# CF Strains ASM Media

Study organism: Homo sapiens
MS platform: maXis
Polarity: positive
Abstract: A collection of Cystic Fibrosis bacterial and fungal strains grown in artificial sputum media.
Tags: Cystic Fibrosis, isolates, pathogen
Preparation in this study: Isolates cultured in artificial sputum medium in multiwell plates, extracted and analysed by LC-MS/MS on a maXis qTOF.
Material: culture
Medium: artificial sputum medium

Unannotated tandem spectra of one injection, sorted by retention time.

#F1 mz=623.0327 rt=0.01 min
minor, 0-10%: 621.504,602.019,559.014,541.006,352.942,351.963,331.953,125.992
moderate, 10-40%: 558.018,477.990,476.000,457.982,455.987,415.972,413.978,393.972
major, 40-100%: 623.033,540.004

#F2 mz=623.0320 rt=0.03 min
minor, 0-10%: 289.946,287.949,269.934
moderate, 10-40%: 541.007,478.994,475.995,457.986,455.988,415.973,413.975,393.972,351.961,331.948,125.989
major, 40-100%: 623.033,558.017,540.006,477.988

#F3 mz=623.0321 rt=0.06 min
minor, 0-10%: 559.017,395.964,393.968,373.964,354.939,353.957,351.959,269.937
moderate, 10-40%: 558.014,541.012,475.995,455.988,415.973,413.983,274.927
major, 40-100%: 623.032,540.006,477.991

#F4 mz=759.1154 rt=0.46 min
minor, 0-10%: 621.869,204.978
moderate, 10-40%: 623.032,138.091,122.066
major, 40-100%: 622.029,121.064

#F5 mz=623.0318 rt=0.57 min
minor, 0-10%: 395.974,329.959,287.949,246.921
moderate, 10-40%: 558.018,475.999,455.987,415.972,413.977,393.970,351.964,331.954,289.945,269.936,125.990
major, 40-100%: 623.034,540.006,477.990

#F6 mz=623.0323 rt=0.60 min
minor, 0-10%: 478.989,475.997,457.986,455.986,413.978,395.959,331.953,290.925,289.943,270.000
moderate, 10-40%: 541.015,477.988,456.987,415.966,393.970
major, 40-100%: 623.031,558.018,540.004

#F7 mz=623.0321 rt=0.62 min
minor, 0-10%: 478.994,415.977,413.980,353.953,352.946,331.957,290.926,269.932
moderate, 10-40%: 541.017,477.992,475.991,457.979,455.984,393.972,351.961
major, 40-100%: 623.033,558.018,540.007

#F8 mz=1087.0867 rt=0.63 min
minor, 0-10%: 921.835,773.641,210.050,189.072,188.065,120.079
moderate, 10-40%: 923.000,166.113,166.086
major, 40-100%: 922.010

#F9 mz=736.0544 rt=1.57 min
minor, 0-10%: 666.714,646.260,625.076,591.153,572.901,570.734,566.865,469.858,468.708,436.916,389.890
moderate, 10-40%: 645.009,643.646,622.034,608.921,578.467,115.036
major, 40-100%: 644.013

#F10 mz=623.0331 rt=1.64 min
minor, 0-10%: 495.999,353.955,269.943,267.940,254.924
moderate, 10-40%: 558.018,541.011,477.991,475.998,455.987,415.972,413.978,393.971,331.956,248.982,125.991
major, 40-100%: 623.032,540.007

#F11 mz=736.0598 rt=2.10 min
minor, 0-10%: 646.882,644.140,600.041,585.002,533.885,532.870,526.771,521.760,516.696,479.999
moderate, 10-40%: 645.011,567.912,513.912,448.931,437.798,158.099,115.036
major, 40-100%: 644.010

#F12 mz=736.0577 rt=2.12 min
minor, 0-10%: 677.081,674.926,643.489,627.843,622.011,618.885,584.964,494.814,168.975,132.984
moderate, 10-40%: 646.064,645.022,623.015,481.900,408.974,408.874,115.035
major, 40-100%: 644.015

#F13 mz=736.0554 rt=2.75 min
minor, 0-10%: 724.108,721.372,686.851,644.166,625.082,620.830,609.873,567.841,561.276,548.898,544.905,527.894,506.790,474.974,252.933,156.053
moderate, 10-40%: 115.035
major, 40-100%: 644.013

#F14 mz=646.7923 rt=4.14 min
moderate, 10-40%: 645.004,593.979,552.943,514.890,475.389,448.161,447.954,425.971,406.886,389.180,345.141,328.968,237.054,194.073,151.009,136.074,85.026
major, 40-100%: 644.008

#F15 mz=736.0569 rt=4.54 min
moderate, 10-40%: 718.198,658.807,645.009,636.885,624.937,596.797,555.043,476.903,395.234,387.280,319.032,243.063,209.169,171.116,130.997,130.062,115.034
major, 40-100%: 644.005

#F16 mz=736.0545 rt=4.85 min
moderate, 10-40%: 645.019,644.068,599.506,547.339,487.879,452.231,417.013,413.889,396.932,374.794,259.077,246.135,217.088,184.972,184.081,174.994,116.039
major, 40-100%: 644.009

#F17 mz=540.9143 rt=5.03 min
moderate, 10-40%: 540.912,457.955,446.936,444.930,382.037,353.951,252.095,210.066,200.953,182.071,152.996,131.000,121.036
major, 40-100%: 381.031,380.038,379.032,354.945,352.948

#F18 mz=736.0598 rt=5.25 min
moderate, 10-40%: 733.912,678.276,622.023,545.006,475.025,471.298,433.184,433.007,413.978,317.167,302.950,285.135,281.088,260.997,140.073,136.072,115.034
major, 40-100%: 644.010

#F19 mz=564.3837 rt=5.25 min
major, 40-100%: 564.379,549.233,411.805,411.018,396.923,375.980,374.728,336.047,317.117,306.072,304.863,279.151,251.127,246.134,237.140,230.993,223.048,111.044

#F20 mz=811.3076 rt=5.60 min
minor, 0-10%: 703.001,643.988,632.903,625.817,529.132,486.195,440.789,425.208,246.802
moderate, 10-40%: 733.978,698.890,530.624,427.139,426.143,393.237,289.955,246.918
major, 40-100%: 425.134

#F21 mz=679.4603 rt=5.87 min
minor, 0-10%: 637.713,631.104,582.106,553.733,507.250,484.044,460.848,415.241,383.261,347.138,180.018,158.904,151.006,123.118
moderate, 10-40%: 622.028,477.997,115.036
major, 40-100%: 679.459

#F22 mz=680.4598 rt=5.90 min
major, 40-100%: 680.466,637.011,625.076,622.021,622.003,595.002,582.030,549.321,539.013,530.802,486.172,476.321,441.014,438.905,363.167,350.893,184.076,140.117

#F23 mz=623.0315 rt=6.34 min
minor, 0-10%: 455.990,435.982,351.969,266.930
moderate, 10-40%: 559.029,475.997,415.974,413.983,395.967,393.975,333.946,291.935,289.943,269.937
major, 40-100%: 623.032,558.017,540.006,477.988

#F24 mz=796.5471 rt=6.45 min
moderate, 10-40%: 775.683,542.949,510.071,453.170,438.177,431.094,409.151,339.342,288.036,246.915,175.128,151.003,117.086
major, 40-100%: 796.542,471.251,451.230,371.178,102.089

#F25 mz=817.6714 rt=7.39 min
minor, 0-10%: 815.658,814.982,660.232,552.662,547.371,301.064,226.927
moderate, 10-40%: 758.543,676.626,675.644,551.509,364.024,285.011,186.076,185.074,133.085,117.155
major, 40-100%: 184.074

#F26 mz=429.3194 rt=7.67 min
minor, 0-10%: 339.225,172.074
moderate, 10-40%: 386.334,372.174,324.158,315.103,309.271,302.145,300.850,282.353,263.270,239.171,213.077,209.155,133.062,81.070
major, 40-100%: 429.317

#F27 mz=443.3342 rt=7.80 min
minor, 0-10%: 418.211,365.170,355.297,341.327,285.269,169.086,149.024,146.093,136.926,136.079,124.073,123.113,122.970,121.077,99.082
moderate, 10-40%: 340.320,283.265
major, 40-100%: 443.333

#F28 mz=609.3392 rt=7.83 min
minor, 0-10%: 471.354,430.207,361.279,356.223,311.258,304.231,207.093,194.084,184.072,178.089,177.116,164.922,128.956,125.098,107.970,103.063
moderate, 10-40%: 531.260
major, 40-100%: 609.343

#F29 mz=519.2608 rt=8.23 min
moderate, 10-40%: 517.301,419.236,375.129,363.168,361.684,351.254,343.150,325.218,308.103,307.107,301.061,291.986,251.047,199.149,164.924,133.094,120.964
major, 40-100%: 519.259

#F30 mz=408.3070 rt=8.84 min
moderate, 10-40%: 340.082,319.771,280.182,262.255,237.170,208.930,206.150,192.130,185.072,183.101,178.121,175.995,158.076,124.995,122.086
major, 40-100%: 264.269,184.072,182.083

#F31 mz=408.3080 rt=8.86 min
moderate, 10-40%: 406.381,295.150,254.894,249.128,197.101,192.137,183.052,178.116,172.912,169.075,164.934,124.996
major, 40-100%: 265.270,264.266,250.179,185.073,184.071,182.087

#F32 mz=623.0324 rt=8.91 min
minor, 0-10%: 602.019,413.976,373.965,295.277,274.932,209.963,206.972,125.989
moderate, 10-40%: 558.017,477.992,475.990,455.990,415.980,393.966,331.950,264.268
major, 40-100%: 623.029,540.003

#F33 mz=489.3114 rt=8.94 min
moderate, 10-40%: 455.352,451.280,435.264,363.174,357.169,345.226,307.114,237.063,181.062,173.022,157.058,155.069,147.114,115.075,111.046,110.070,79.057
major, 40-100%: 489.314

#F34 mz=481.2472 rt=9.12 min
minor, 0-10%: 479.528,479.415,341.227,300.047,275.094,135.081,115.979
moderate, 10-40%: 425.185,347.090,327.294,287.011,275.087,245.265,229.780,150.058,137.136,135.118
major, 40-100%: 481.249

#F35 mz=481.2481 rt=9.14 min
minor, 0-10%: 466.207,425.233,424.118,415.314,396.255,341.150,293.088,285.165,247.208,213.123,211.105,157.023,123.036
moderate, 10-40%: 426.201,425.182,107.083,88.076
major, 40-100%: 481.248

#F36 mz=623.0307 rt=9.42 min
moderate, 10-40%: 558.014,541.008,478.981,477.986,475.993,457.984,455.989,415.974,393.968,371.960,351.962,331.955,290.924,282.277,184.071
major, 40-100%: 623.031,540.005,264.267

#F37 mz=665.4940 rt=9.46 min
moderate, 10-40%: 663.457,662.641,644.478,552.333,510.457,496.264,495.280,439.190,353.227,333.182,314.289,282.281,265.275,264.268,262.828,243.159
major, 40-100%: 665.493,551.338

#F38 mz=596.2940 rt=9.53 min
moderate, 10-40%: 537.349,537.313,535.337,497.279,403.190,397.383,373.083,372.166,327.338,311.299,310.313,299.046,272.959,243.289,242.998,204.103,87.042
major, 40-100%: 596.294

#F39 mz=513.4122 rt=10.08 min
minor, 0-10%: 455.169,351.143,320.675,283.264,257.279,256.234,256.044,160.120,156.058,138.050,124.088,95.083
moderate, 10-40%: 369.361,318.798,265.254,258.269,256.258
major, 40-100%: 513.411

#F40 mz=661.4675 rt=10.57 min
moderate, 10-40%: 659.618,658.476,607.373,564.523,551.338,490.361,489.364,395.369,311.307,283.290,254.056,252.274,251.061,247.249,197.081,150.133,118.099
major, 40-100%: 661.463

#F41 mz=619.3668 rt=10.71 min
moderate, 10-40%: 617.595,577.130,551.565,494.014,478.994,455.971,444.356,393.977,309.955,289.940,282.279,252.268,236.228,149.129
major, 40-100%: 619.366,558.021,540.005,477.993

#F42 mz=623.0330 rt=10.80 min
moderate, 10-40%: 619.370,541.016,496.257,477.991,475.993,455.986,413.976,393.973,353.953,289.936,264.268,252.266,103.992,89.060
major, 40-100%: 623.031,620.376,558.020,540.003

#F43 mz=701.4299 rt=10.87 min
minor, 0-10%: 606.545,577.407,563.536,387.225,361.034,319.210,252.272,93.068
moderate, 10-40%: 534.340,355.068,265.272,264.268,256.263,206.153,109.098,86.092
major, 40-100%: 701.433,184.074

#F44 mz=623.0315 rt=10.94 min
moderate, 10-40%: 620.395,540.080,476.001,457.968,415.334,351.317,321.244,314.190,313.182,311.002,282.282,265.273,264.260,181.089
major, 40-100%: 623.031,558.024,540.005,477.988

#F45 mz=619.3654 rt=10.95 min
moderate, 10-40%: 617.596,558.021,541.014,478.058,477.997,455.983,393.969,351.951,338.357,309.958,292.951,292.220,284.293,226.975,146.002
major, 40-100%: 619.362,540.004,264.267

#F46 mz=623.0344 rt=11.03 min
moderate, 10-40%: 620.365,558.019,541.013,475.988,413.976,393.968,379.415,333.952,313.174,290.921,275.164,248.987,247.934,235.048,90.976
major, 40-100%: 623.034,540.008,477.989

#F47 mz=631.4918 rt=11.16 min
moderate, 10-40%: 629.412,612.530,571.317,561.939,529.360,393.217,375.236,338.284,299.070,267.203,264.263,235.239,209.079,145.021,121.101,108.087
major, 40-100%: 631.489,629.473

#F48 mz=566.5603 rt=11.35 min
moderate, 10-40%: 563.336,549.042,393.194,312.294,309.336,299.308,284.291,283.281,265.272,252.265,236.236,169.818,167.112,96.080,68.937
major, 40-100%: 310.312,282.277,264.269

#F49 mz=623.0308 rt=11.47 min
moderate, 10-40%: 620.370,619.362,558.018,552.324,541.007,477.990,455.983,440.209,396.963,393.969,373.964,335.260,329.137,80.943
major, 40-100%: 623.028,551.338,540.007,495.265

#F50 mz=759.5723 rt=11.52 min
moderate, 10-40%: 690.581,647.585,632.504,577.560,559.535,501.113,423.877,415.221,410.983,323.193,275.049,226.021,185.078,176.079,146.981,124.995,95.083
major, 40-100%: 184.073

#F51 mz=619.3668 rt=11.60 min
moderate, 10-40%: 561.348,291.939,290.929,264.266
major, 40-100%: 619.365,573.366,558.013,548.218,540.010,477.999,475.996,455.987,331.008,312.877,290.274,289.942,228.950,167.999

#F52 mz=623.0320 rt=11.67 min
major, 40-100%: 623.036,621.442,619.353,573.354,558.011,541.021,540.009,475.994,415.974,393.981,381.365,356.336,333.287,289.949,282.278,264.271,259.202,245.972

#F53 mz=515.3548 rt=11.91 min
moderate, 10-40%: 513.506,512.501,512.435,512.277,472.961,469.319,458.292,411.273,349.186,343.220,310.105,283.268,259.279,255.223,253.195,207.963,131.079
major, 40-100%: 515.357

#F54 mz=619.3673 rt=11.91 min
moderate, 10-40%: 617.414,615.995,558.015,551.551,494.028,481.756,477.983,401.957,394.957,393.972,351.985,329.968,255.169,216.921,95.048,85.061
major, 40-100%: 619.371,540.004

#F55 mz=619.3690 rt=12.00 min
moderate, 10-40%: 617.414,616.559,573.372,558.026,455.234,393.973,342.319,340.376,316.937,310.022,290.942,277.140,249.977,213.751
major, 40-100%: 619.360,540.004,477.993,415.977

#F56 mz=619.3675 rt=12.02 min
moderate, 10-40%: 617.440,562.333,558.024,540.992,522.393,478.073,455.986,297.252,292.922,289.947,269.258,181.113,121.064,110.068
major, 40-100%: 619.365,540.011,477.997,475.994

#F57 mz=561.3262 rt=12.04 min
minor, 0-10%: 559.591,559.436,459.429,395.279,298.985,297.241,241.053
moderate, 10-40%: 559.552,559.515,558.511,516.322,515.320,281.295,201.177,154.997,137.061
major, 40-100%: 561.332,559.381

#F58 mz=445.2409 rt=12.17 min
minor, 0-10%: 184.894
moderate, 10-40%: 443.407,443.352,443.135,442.361,400.306,400.231,399.230,385.222,383.107,353.229,341.195,284.304,224.866,167.061,162.020,139.113
major, 40-100%: 445.240

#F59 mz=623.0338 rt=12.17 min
moderate, 10-40%: 623.029,621.360,620.362,558.012,540.091,488.842,478.055,477.991,476.001,415.959,393.964,372.992,331.947,291.950,239.891,113.132,90.975
major, 40-100%: 540.006

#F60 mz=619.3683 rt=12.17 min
moderate, 10-40%: 617.532,616.569,559.513,477.980,455.994,353.967,341.290,334.025,331.960,298.168,293.041,278.243,247.938,168.023,89.056
major, 40-100%: 619.365,540.003,357.174
